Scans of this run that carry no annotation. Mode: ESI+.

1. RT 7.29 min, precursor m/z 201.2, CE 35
m/z	Abund
157.1	100
158.2	9
116.1	7

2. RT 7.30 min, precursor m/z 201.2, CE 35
m/z	Abund
157.1	100
158.1	7
116.1	6

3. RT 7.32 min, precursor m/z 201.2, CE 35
m/z	Abund
157.1	100
158.2	9
116.1	6

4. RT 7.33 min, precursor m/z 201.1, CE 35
m/z	Abund
157.1	100
158.0	8
116.1	5

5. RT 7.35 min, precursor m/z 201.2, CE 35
m/z	Abund
157.1	100
158.1	8
116.0	7

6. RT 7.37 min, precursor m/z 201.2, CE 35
m/z	Abund
157.1	100
158.2	8
116.1	6

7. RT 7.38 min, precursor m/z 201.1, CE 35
m/z	Abund
157.1	100
158.2	8
116.1	6
183.1	4

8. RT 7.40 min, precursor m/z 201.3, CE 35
m/z	Abund
157.1	100
158.1	8
116.0	6

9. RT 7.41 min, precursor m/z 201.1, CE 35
m/z	Abund
157.1	100
158.1	8
116.1	6

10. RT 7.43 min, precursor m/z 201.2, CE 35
m/z	Abund
157.1	100
158.2	7
116.1	6
183.2	4

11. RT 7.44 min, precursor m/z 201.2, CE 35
m/z	Abund
157.1	100
158.2	8
116.1	7
183.1	5

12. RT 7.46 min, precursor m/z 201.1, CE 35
m/z	Abund
157.1	100
158.2	8
116.0	6

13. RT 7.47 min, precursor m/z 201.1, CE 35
m/z	Abund
157.1	100
158.2	9
116.1	6
183.1	4

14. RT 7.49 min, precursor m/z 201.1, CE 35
m/z	Abund
157.1	100
158.2	7
116.0	6
183.2	5

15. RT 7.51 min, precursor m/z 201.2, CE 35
m/z	Abund
157.1	100
158.2	8
183.1	6
116.1	6

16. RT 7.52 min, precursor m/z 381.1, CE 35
m/z	Abund
311.9	100
219.0	39
313.0	24
314.1	13
201.0	6

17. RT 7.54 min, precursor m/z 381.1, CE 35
m/z	Abund
312.0	100
219.0	44
313.0	18
201.1	13
314.1	13
311.3	6
202.1	5

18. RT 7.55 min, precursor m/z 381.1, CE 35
m/z	Abund
312.0	100
219.2	34
313.0	16
314.0	12
201.1	9
335.9	5

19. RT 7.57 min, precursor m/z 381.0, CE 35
m/z	Abund
312.0	100
219.1	37
313.0	13
314.1	9
201.1	8
363.1	5

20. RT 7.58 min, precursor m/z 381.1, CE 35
m/z	Abund
311.9	100
219.2	38
313.0	21
313.9	10
291.1	5

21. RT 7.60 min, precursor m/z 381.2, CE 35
m/z	Abund
312.0	100
219.1	40
313.0	12
314.1	9
201.0	8
290.8	5

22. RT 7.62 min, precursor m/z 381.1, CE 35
m/z	Abund
311.9	100
219.1	42
312.9	15
314.0	10
201.0	9
290.3	5

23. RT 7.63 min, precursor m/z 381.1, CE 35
m/z	Abund
311.9	100
219.1	31
201.1	16
313.0	11
314.0	9
220.1	5

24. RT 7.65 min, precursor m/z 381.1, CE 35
m/z	Abund
312.0	100
219.1	38
201.1	11
311.4	11
313.0	10
314.1	6

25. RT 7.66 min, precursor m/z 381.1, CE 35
m/z	Abund
312.0	100
219.1	38
313.1	16
314.0	8
201.1	8
363.1	4

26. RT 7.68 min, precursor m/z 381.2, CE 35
m/z	Abund
312.0	100
219.1	38
312.9	16
314.0	8
201.2	6
220.2	4

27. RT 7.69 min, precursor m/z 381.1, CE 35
m/z	Abund
312.0	100
219.0	30
313.0	16
314.1	11
201.0	7

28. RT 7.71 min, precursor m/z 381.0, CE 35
m/z	Abund
311.9	100
219.0	35
312.9	14
314.1	10
201.0	9
289.9	5
220.1	4
363.2	4

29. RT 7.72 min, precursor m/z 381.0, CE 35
m/z	Abund
312.0	100
219.2	34
201.0	13
313.1	12
314.2	9
289.8	8

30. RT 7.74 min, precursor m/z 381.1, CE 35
m/z	Abund
311.9	100
219.0	37
313.0	14
314.1	12
201.0	7

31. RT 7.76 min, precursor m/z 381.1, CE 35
m/z	Abund
312.0	100
219.0	26
313.9	13
201.0	9
313.1	9
311.3	6
290.3	5

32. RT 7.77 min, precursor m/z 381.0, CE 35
m/z	Abund
311.9	100
219.1	34
312.9	16
313.9	9
200.9	9
289.8	5

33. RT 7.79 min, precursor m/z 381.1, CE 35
m/z	Abund
311.9	100
219.1	28
314.1	15
312.9	13
201.1	6
289.7	5
290.8	4

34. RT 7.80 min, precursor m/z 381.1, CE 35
m/z	Abund
312.0	100
219.1	31
313.1	17
201.0	11
290.2	7
314.0	7
311.3	5
219.9	5

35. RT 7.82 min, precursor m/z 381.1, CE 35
m/z	Abund
312.0	100
219.2	26
313.0	12
314.0	10
201.1	8

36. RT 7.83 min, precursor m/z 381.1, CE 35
m/z	Abund
312.0	100
219.1	27
313.0	17
314.1	9
201.1	8

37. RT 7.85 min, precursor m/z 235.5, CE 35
m/z	Abund
86.0	100
87.1	4

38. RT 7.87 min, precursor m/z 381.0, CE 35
m/z	Abund
311.9	100
219.2	33
312.9	17
314.1	9
201.1	8

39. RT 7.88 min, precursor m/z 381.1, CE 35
m/z	Abund
311.9	100
219.0	25
313.0	9
314.0	7
290.0	5

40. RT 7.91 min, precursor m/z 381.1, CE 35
m/z	Abund
311.9	100
219.1	26
313.0	14
314.0	8
201.2	7

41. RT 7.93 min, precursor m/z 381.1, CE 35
m/z	Abund
311.9	100
219.2	32
312.9	18
314.1	9
201.1	7

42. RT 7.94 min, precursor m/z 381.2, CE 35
m/z	Abund
311.9	100
219.1	31
313.0	14
314.1	13
200.9	9

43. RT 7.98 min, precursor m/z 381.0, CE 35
m/z	Abund
311.9	100
219.1	34
312.8	11
313.9	10
201.0	6

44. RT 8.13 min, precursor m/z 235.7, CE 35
m/z	Abund
86.0	100
87.1	7

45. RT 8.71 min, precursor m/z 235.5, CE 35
m/z	Abund
86.0	100
215.1	5
87.0	5

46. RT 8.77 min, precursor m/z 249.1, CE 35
m/z	Abund
173.0	100
114.9	33
117.1	11
175.0	8
231.0	7
101.0	5
174.0	5

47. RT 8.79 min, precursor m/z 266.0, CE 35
m/z	Abund
249.0	100

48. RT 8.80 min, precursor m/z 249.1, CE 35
m/z	Abund
173.0	100
115.0	32
117.1	13
174.0	7
175.0	7
230.9	5
101.0	5

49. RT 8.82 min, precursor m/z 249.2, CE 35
m/z	Abund
173.0	100
115.0	36
117.1	12
174.1	8
175.0	7
231.0	6

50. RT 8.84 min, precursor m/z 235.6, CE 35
m/z	Abund
86.1	100
87.1	7

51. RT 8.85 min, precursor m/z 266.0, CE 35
m/z	Abund
249.0	100

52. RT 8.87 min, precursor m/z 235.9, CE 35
m/z	Abund
86.0	100
87.1	6

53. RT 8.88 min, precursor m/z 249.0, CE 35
m/z	Abund
173.0	100
115.1	31
117.1	11
175.0	7
101.1	6
231.1	6

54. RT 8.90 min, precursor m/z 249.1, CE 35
m/z	Abund
173.0	100
115.0	30
117.1	12
175.0	8
230.9	6
101.1	6
174.0	5

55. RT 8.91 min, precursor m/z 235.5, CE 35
m/z	Abund
86.0	100
215.1	7
87.1	5
214.1	4

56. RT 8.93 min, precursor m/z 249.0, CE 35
m/z	Abund
173.0	100
115.0	31
117.2	10
101.0	7
230.9	6
175.0	6

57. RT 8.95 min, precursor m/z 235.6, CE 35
m/z	Abund
86.0	100
87.1	7
215.0	4

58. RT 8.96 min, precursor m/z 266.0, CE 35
m/z	Abund
249.0	100

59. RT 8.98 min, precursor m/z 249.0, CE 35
m/z	Abund
173.0	100
114.9	30
117.0	11
231.0	7
175.0	6
101.0	4
174.3	4

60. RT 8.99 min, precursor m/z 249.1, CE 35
m/z	Abund
173.0	100
115.0	28
117.1	11
101.1	8
230.9	7
175.1	5
174.3	4

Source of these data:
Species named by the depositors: Lotus japonicus
Mass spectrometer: LTQ-FT (Thermo Fisher Scientific)
Sample: tissue: flower; organism: Lotus japonicus; ecotype: B-129
Data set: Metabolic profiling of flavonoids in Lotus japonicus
